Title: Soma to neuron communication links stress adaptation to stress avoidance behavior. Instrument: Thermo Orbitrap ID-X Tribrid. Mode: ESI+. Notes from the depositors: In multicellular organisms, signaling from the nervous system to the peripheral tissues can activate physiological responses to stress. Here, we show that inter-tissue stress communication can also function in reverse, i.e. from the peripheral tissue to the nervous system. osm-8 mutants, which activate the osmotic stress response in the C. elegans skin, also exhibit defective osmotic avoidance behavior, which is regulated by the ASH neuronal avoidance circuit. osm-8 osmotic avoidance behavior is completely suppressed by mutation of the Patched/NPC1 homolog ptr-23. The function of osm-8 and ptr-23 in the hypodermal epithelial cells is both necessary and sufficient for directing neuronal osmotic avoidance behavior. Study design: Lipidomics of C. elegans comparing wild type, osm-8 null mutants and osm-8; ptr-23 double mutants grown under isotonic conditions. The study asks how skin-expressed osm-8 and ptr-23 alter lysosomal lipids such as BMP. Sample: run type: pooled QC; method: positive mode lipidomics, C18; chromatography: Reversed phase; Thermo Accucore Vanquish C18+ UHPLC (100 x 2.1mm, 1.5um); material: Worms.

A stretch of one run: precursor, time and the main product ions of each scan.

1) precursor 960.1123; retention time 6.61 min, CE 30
102.9424 23
166.1594 68
184.0742 100
184.1702 33
185.0780 29
316.6690 24
483.5557 25
569.2578 37
786.1295 32
942.1246 74
942.6166 34

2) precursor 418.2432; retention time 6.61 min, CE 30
52.0035 95
54.1917 96
55.2328 77
57.2838 82
69.8153 90
121.7102 100
274.5509 94

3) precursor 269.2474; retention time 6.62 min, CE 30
56.3757 100
57.8210 89
79.2781 73
89.8421 74
124.7019 89

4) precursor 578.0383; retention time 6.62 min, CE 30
63.1990 82
75.0197 100
105.1815 93
134.5956 85
167.4488 87
258.9497 78

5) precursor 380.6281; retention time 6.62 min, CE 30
63.3046 94
72.0792 100
131.4207 92
230.0492 100

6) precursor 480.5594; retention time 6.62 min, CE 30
51.5738 92
83.3298 87
210.9585 97
252.4483 100

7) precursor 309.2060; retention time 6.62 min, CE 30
51.1274 97
120.9423 91
130.9738 100
149.2531 93
182.5575 82
195.1002 89
242.3769 80

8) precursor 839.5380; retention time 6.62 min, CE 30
184.0520 4
184.0732 100
185.0760 12
524.3083 2

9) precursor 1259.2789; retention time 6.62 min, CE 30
181.0252 17
184.0744 13
198.0887 14
341.1787 18
524.3141 100
525.3246 41
526.3207 11
694.9002 10
846.0083 9
846.5061 12
864.4846 13
865.4938 15
1166.7306 10
1167.7356 14

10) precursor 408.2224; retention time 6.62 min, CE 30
61.9473 88
71.6354 100

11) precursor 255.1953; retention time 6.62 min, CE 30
54.7743 100
61.2766 95
109.6349 86
114.1766 86
132.7452 88
187.7750 85
226.5507 86

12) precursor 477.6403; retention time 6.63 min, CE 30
60.8522 84
64.1518 85
141.0913 80
212.0338 100
